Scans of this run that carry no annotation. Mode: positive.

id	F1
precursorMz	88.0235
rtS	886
MZ	I(rel)
77.9999	0.882
81.9370	0.128
86.0069	1.000

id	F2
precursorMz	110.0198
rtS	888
MZ	I(rel)
77.9986	0.062
86.0063	0.042
87.0043	1.000
95.0121	0.033
96.0094	0.634
97.0100	0.043
98.0142	0.047
99.0133	0.190
105.0150	0.098
106.0138	0.032
110.0201	0.076

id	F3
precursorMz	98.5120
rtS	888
MZ	I(rel)
77.9990	0.034
87.0046	0.999
90.9477	0.066
95.0112	0.043
96.0093	1.000
97.0093	0.036

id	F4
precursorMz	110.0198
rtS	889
MZ	I(rel)
77.9995	0.088
86.0061	0.033
87.0044	1.000
95.0119	0.035
96.0096	0.825
97.0110	0.031
98.0139	0.076
99.0130	0.247
105.0144	0.111
108.0187	0.032
110.0197	0.093

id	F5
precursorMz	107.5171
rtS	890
MZ	I(rel)
77.0004	0.072
78.9993	0.077
81.9993	0.108
86.0073	0.874
94.9961	0.135
95.0121	1.000
95.0320	0.131
98.0136	0.351

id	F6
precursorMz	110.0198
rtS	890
MZ	I(rel)
77.9995	0.090
86.0068	0.076
87.0044	1.000
95.0112	0.052
96.0094	0.792
97.0103	0.033
98.0146	0.062
99.0130	0.232
99.9477	0.034
105.0142	0.077
110.0205	0.096

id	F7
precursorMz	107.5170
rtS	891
MZ	I(rel)
77.0017	0.103
86.0074	1.000
87.0031	0.099
88.9527	0.066
95.0121	0.971
96.0108	0.339
98.0143	0.107
99.0133	0.132
104.0151	0.087

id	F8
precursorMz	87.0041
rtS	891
MZ	I(rel)
77.0034	0.199
77.9988	0.265
79.9322	0.159
87.0043	1.000

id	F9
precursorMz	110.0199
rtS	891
MZ	I(rel)
77.9994	0.056
86.0048	0.038
87.0045	1.000
95.0120	0.036
96.0094	0.825
97.0108	0.058
98.0143	0.052
99.0132	0.247
99.9480	0.039
105.0153	0.094
110.0193	0.066

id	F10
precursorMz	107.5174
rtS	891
MZ	I(rel)
74.9746	0.111
76.9846	0.098
77.9981	0.119
78.9947	0.082
84.9365	0.090
86.0066	1.000
87.0045	0.242
95.0112	0.922
96.0087	0.102
97.0088	0.082
97.9510	0.156
99.9498	0.115
106.0137	0.131

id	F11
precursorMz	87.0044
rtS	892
MZ	I(rel)
77.0019	1.000
84.0138	0.542

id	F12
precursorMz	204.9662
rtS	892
MZ	I(rel)
108.9580	0.166
110.9637	0.106
114.9749	0.264
127.0530	0.119
128.0629	0.136
131.9778	0.132
132.9693	0.132
139.9828	0.119
154.9839	0.123
155.9767	0.123
157.0644	0.132
160.0156	0.106
160.0522	0.119
161.1028	0.149
163.9341	0.166
172.0212	0.119
173.9728	0.102
177.9882	0.132
186.9573	0.281
191.9956	0.136
192.0368	1.000
204.9689	0.217

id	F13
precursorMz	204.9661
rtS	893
MZ	I(rel)
108.9551	0.123
114.9701	0.235
126.1258	0.184
146.9637	0.187
156.0054	0.103
160.0172	0.478
160.9266	0.155
161.0808	0.113
170.0264	0.103
172.0201	0.165
175.0190	0.135
175.0340	0.106
177.9692	0.094
183.0321	0.174
184.0428	0.103
185.0577	0.158
187.9837	0.087
188.0450	0.084
189.9581	0.097
192.0412	1.000
201.0459	0.145
204.9626	0.135

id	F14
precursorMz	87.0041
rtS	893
MZ	I(rel)
85.9592	0.034
86.0069	1.000
86.1178	0.060
87.0042	0.054

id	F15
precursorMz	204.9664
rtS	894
MZ	I(rel)
88.9668	0.113
114.9709	0.178
131.9796	0.225
146.9429	0.117
146.9668	0.117
149.9762	0.131
161.9706	0.141
163.9444	0.174
165.0167	0.122
169.0198	0.216
172.0264	0.347
175.0412	0.249
180.9837	0.146
183.0362	0.150
185.0556	0.230
187.0657	0.329
188.9373	0.117
192.0141	0.131
192.0360	1.000
193.0589	0.258
199.0461	0.155
204.9663	0.338

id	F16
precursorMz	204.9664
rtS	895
MZ	I(rel)
118.9710	0.094
131.9806	0.109
133.9784	0.094
137.0176	0.156
145.9263	0.134
151.0111	0.120
157.9746	0.091
160.0158	0.486
161.0138	0.120
172.0272	0.594
178.0251	0.163
181.0349	0.094
181.9509	0.348
182.0273	0.094
183.0302	0.101
185.0573	0.170
186.9588	0.323
187.0382	0.120
189.1758	0.109
191.9837	0.098
192.0376	1.000
200.0506	0.094

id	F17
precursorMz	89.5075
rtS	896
MZ	I(rel)
78.0002	0.034
87.0045	1.000

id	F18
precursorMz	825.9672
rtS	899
MZ	I(rel)
176.9812	0.061
201.9172	0.088
237.9689	0.066
238.9509	0.058
265.9173	0.154
299.9291	0.064
309.9165	0.064
363.9577	0.061
469.8934	0.066
561.9428	0.072
583.9261	0.058
643.5909	0.069
659.7151	0.077
672.5277	0.066
686.9000	0.066
693.7038	0.066
693.9052	0.061
713.2559	0.072
772.3198	0.085
810.2413	0.066
822.0142	0.085
825.9641	1.000

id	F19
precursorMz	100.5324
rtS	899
MZ	I(rel)
77.9993	0.044
87.0050	1.000
88.0053	0.038
90.9472	0.157
96.0096	0.624
97.0076	0.043

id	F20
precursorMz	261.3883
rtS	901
MZ	I(rel)
126.0805	0.045
161.0579	0.070
189.0517	0.116
198.8942	0.040
199.0643	0.056
202.0269	0.141
205.0480	0.187
207.8757	0.052
213.0548	0.098
216.0830	0.076
217.0508	0.128
225.8174	0.038
225.8854	0.046
226.0570	0.048
227.0706	0.061
229.0490	0.250
230.0503	0.061
231.1054	0.068
236.8902	0.076
237.9504	0.055
244.0730	0.063
259.0959	1.000

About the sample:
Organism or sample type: Citrus sinensis
MS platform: maXis 4G
Preparation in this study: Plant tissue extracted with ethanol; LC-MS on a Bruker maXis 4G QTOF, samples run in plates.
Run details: strain: Parson Brown; hlb disease rating: 1.5; material: Leaf; health: Survivor; genotype: rootstock: Sour Orange
Dataset: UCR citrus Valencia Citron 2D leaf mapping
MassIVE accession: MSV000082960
